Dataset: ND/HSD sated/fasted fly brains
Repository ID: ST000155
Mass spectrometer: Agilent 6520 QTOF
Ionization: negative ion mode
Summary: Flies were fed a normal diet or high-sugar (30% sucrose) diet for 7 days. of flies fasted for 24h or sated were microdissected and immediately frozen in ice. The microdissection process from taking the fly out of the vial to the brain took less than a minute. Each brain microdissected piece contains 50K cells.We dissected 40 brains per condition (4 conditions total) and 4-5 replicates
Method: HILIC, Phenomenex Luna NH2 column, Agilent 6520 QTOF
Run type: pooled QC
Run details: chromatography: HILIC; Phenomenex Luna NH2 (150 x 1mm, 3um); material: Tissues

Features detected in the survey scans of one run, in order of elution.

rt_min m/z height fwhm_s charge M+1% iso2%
11.26 310.933 1.3e3 14 - - -
11.26 512.832 8.9e2 8 - - -
11.28 94.980 1.2e3 19 - - -
11.28 392.854 1.2e3 13 - - -
11.28 458.827 1.0e3 9 - - -
11.28 183.004 9.1e2 13 - - -
11.28 701.188 8.7e2 16 - - -
11.30 352.943 2.4e3 14 - - -
11.30 280.970 1.9e3 6 - - -
11.30 410.822 1.7e3 12 - - -
11.30 392.935 1.2e3 12 - - -
11.30 302.949 8.0e2 14 - - -
11.31 434.947 1.9e3 12 - - -
11.31 180.930 1.4e3 8 - - -
11.31 354.859 1.4e3 5 - - -
11.31 346.849 1.2e3 8 - - -
11.31 248.894 1.1e3 14 - - -
11.31 285.100 8.9e2 21 - - -
11.31 440.945 7.9e2 10 - - -
11.33 450.976 2.1e3 11 - - -
11.33 362.894 1.5e3 4 - - -
11.33 410.896 1.4e3 7 - - -
11.33 258.985 1.4e3 16 - - -
11.33 288.890 1.3e3 9 - - -
11.33 516.787 1.0e3 8 - - -
11.33 412.819 9.9e2 6 - - -
11.35 176.043 2.7e3 18 - - -
11.35 304.856 2.1e3 12 - - -
11.35 368.893 1.1e3 9 - - -
11.35 386.859 1.1e3 9 - - -
11.35 358.943 1.0e3 6 - - -
11.35 258.045 1.0e3 13 - - -
11.35 516.947 8.6e2 12 - - -
11.35 115.075 8.5e2 11 - - -
11.35 510.769 7.9e2 6 - - -
11.38 492.987 2.2e3 9 - - -
11.38 328.899 1.8e3 12 - - -
11.38 306.935 1.6e3 6 - - -
11.38 526.740 1.0e3 9 - - -
11.38 402.813 9.6e2 8 - - -
11.38 127.000 8.9e2 11 - - -
11.38 161.993 8.8e2 19 - - -
11.38 234.001 8.3e2 9 - - -
11.40 364.812 1.5e3 9 - - -
11.40 224.934 1.3e3 8 - - -
11.40 574.990 1.2e3 10 - - -
11.40 470.774 1.1e3 9 - - -
11.40 236.063 1.0e3 10 - - -
11.40 551.027 1.0e3 6 - - -
11.40 99.006 9.9e2 16 - - -
11.40 468.858 9.8e2 6 - - -
11.40 509.014 9.4e2 10 - - -
11.41 427.056 2.7e3 20 - - -
11.41 344.975 2.3e3 12 - - -
11.41 157.165 1.9e3 41 - - -
11.41 420.815 1.4e3 19 - - -
11.41 574.937 8.4e2 11 - - -
11.45 403.015 2.6e3 23 - - -
11.45 263.056 2.5e3 23 - - -
11.45 518.770 1.3e3 6 - - -
11.45 386.897 1.3e3 15 - - -
11.45 485.013 1.3e3 19 - - -
11.45 131.085 1.2e3 8 - - -
11.45 270.988 9.7e2 9 - - -
11.45 344.890 8.3e2 5 - - -
11.45 704.629 7.7e2 5 - - -
11.46 493.025 2.2e3 17 - - -
11.46 212.064 2.1e3 30 - - -
11.46 296.888 1.5e3 8 - - -
11.46 508.975 1.4e3 16 - - -
11.46 224.977 1.2e3 22 - - -
11.46 354.845 1.1e3 6 - - -
11.46 444.856 9.9e2 10 - - -
11.46 410.858 8.4e2 6 - - -
11.48 232.966 2.6e3 12 - - -
11.48 262.974 2.0e3 12 - - -
11.48 480.764 2.0e3 24 - - -
11.48 338.897 1.8e3 24 - - -
11.48 362.857 1.3e3 14 - - -
11.48 460.807 1.1e3 15 - - -
11.48 586.723 1.1e3 11 - - -
11.48 259.027 1.0e3 10 - - -
11.48 462.882 9.7e2 19 - - -
11.48 494.722 8.2e2 6 - - -
11.50 469.064 2.7e3 21 - - -
11.50 468.982 2.6e3 19 - - -
11.50 388.980 1.6e3 18 - - -
11.50 550.979 1.5e3 13 - - -
11.50 526.937 1.4e3 17 - - -
11.50 240.926 1.3e3 12 - - -
11.50 528.934 1.2e3 18 - - -
11.50 272.051 1.0e3 6 - - -
11.50 296.094 1.0e3 16 - - -
11.50 636.677 9.7e2 8 - - -
11.50 236.105 9.2e2 16 - - -
11.50 486.923 9.1e2 11 - - -
11.50 201.015 9.1e2 17 - - -
11.50 283.308 8.5e2 29 - - -
11.50 234.046 7.8e2 16 - - -
11.50 171.182 7.7e2 8 - - -
11.50 520.829 7.6e2 7 - - -
11.51 199.016 2.2e3 18 - - -
11.51 298.967 1.8e3 31 - - -
11.51 238.929 1.8e3 10 - - -
11.51 323.011 1.7e3 27 - - -
11.51 298.885 1.4e3 16 - - -
11.51 320.932 1.4e3 11 - - -
11.51 460.967 1.3e3 15 - - -
11.51 402.933 1.3e3 14 - - -
11.51 480.838 1.3e3 9 - - -
11.51 416.796 1.3e3 21 - - -
11.51 551.061 1.2e3 23 - - -
11.51 356.844 1.1e3 20 - - -
11.51 208.978 9.6e2 16 - - -
11.51 470.980 9.2e2 16 - - -
11.51 644.670 8.8e2 5 - - -
11.51 590.971 8.7e2 8 - - -
11.51 640.678 7.4e2 7 - - -
11.51 340.088 7.3e2 7 - - -
11.55 444.938 2.2e3 22 - - -
11.55 364.935 2.1e3 23 - - -
11.55 414.797 1.8e3 11 - - -
11.55 472.756 1.7e3 21 - - -
11.55 398.851 1.1e3 20 - - -
11.55 341.027 1.1e3 19 - - -
11.55 478.846 1.0e3 7 - - -
11.55 424.802 9.3e2 14 - - -
11.55 658.632 8.7e2 5 - - -
11.55 436.762 8.7e2 24 - - -
11.55 436.842 7.3e2 9 - - -
11.56 296.969 2.6e3 29 - - -
11.56 445.021 2.5e3 29 - - -
11.56 538.719 2.2e3 10 - - -
11.56 502.893 1.8e3 18 - - -
11.56 365.019 1.5e3 19 - - -
11.56 474.754 1.5e3 27 - - -
11.56 504.892 1.3e3 18 - - -
11.56 356.922 1.1e3 24 - - -
11.56 518.758 1.0e3 10 - - -
11.56 405.013 8.9e2 18 - - -
11.56 504.805 8.1e2 10 - - -
11.58 200.932 2.1e3 27 - - -
11.58 282.936 1.6e3 31 - - -
11.58 296.887 1.2e3 12 - - -
11.60 1000.924 1.7e3 22 - - -
11.60 1030.011 1.3e3 35 - - -
11.61 316.928 2.1e3 9 - - -
11.61 340.974 1.9e3 21 - - -
11.61 340.893 1.8e3 26 - - -
11.61 588.671 1.7e3 12 - - -
11.61 422.806 1.5e3 11 - - -
11.61 378.972 1.4e3 29 - - -
11.61 527.018 1.4e3 23 - - -
11.61 594.675 1.3e3 20 - - -
11.61 482.759 1.3e3 15 - - -
11.61 478.851 1.1e3 10 - - -
11.61 638.656 1.1e3 10 - - -
11.61 388.070 1.1e3 18 - - -
11.61 714.583 9.9e2 14 - - -
11.61 712.589 9.9e2 11 - - -
11.61 396.854 9.4e2 24 - - -
11.61 706.590 8.9e2 6 - - -
11.61 636.672 8.8e2 5 - - -
11.61 472.828 8.4e2 6 - - -
11.61 480.982 8.0e2 11 - - -
11.61 454.814 7.9e2 11 - - -
11.61 462.967 7.9e2 16 - - -
11.61 770.527 7.8e2 6 - - -
11.61 652.633 7.6e2 14 - - -
11.61 372.885 7.3e2 20 - - -
11.63 374.807 2.2e3 23 - - -
11.63 420.978 1.8e3 28 - - -
11.63 260.889 1.7e3 29 - - -
11.63 256.973 1.6e3 17 - - -
11.63 306.980 1.4e3 12 - - -
11.63 446.935 1.2e3 21 - - -
11.63 654.634 1.2e3 11 - - -
11.63 234.930 8.4e2 11 - - -
11.63 478.929 8.3e2 19 - - -
11.63 366.793 7.6e2 9 - - -
11.63 726.543 7.3e2 7 - - -
11.65 530.713 2.1e3 17 - - -
11.65 318.846 1.9e3 31 - - -
11.65 532.709 1.9e3 23 - - -
11.65 422.891 1.4e3 20 - - -
11.65 596.678 1.3e3 13 - - -
11.65 502.974 1.3e3 18 - - -
11.65 154.983 1.2e3 8 - - -
11.65 422.973 1.2e3 21 - - -
11.65 780.495 1.2e3 10 - - -
11.65 778.489 1.1e3 6 - - -
11.65 456.806 1.0e3 29 - - -
11.65 608.932 8.2e2 10 - - -
11.65 662.588 7.9e2 12 - - -
11.65 718.567 7.6e2 7 - - -
11.65 514.757 7.6e2 6 - - -
11.66 490.718 2.6e3 18 - - -
11.66 608.629 2.3e3 22 - - -
11.66 398.931 1.2e3 19 - - -
11.66 664.584 1.2e3 14 - - -
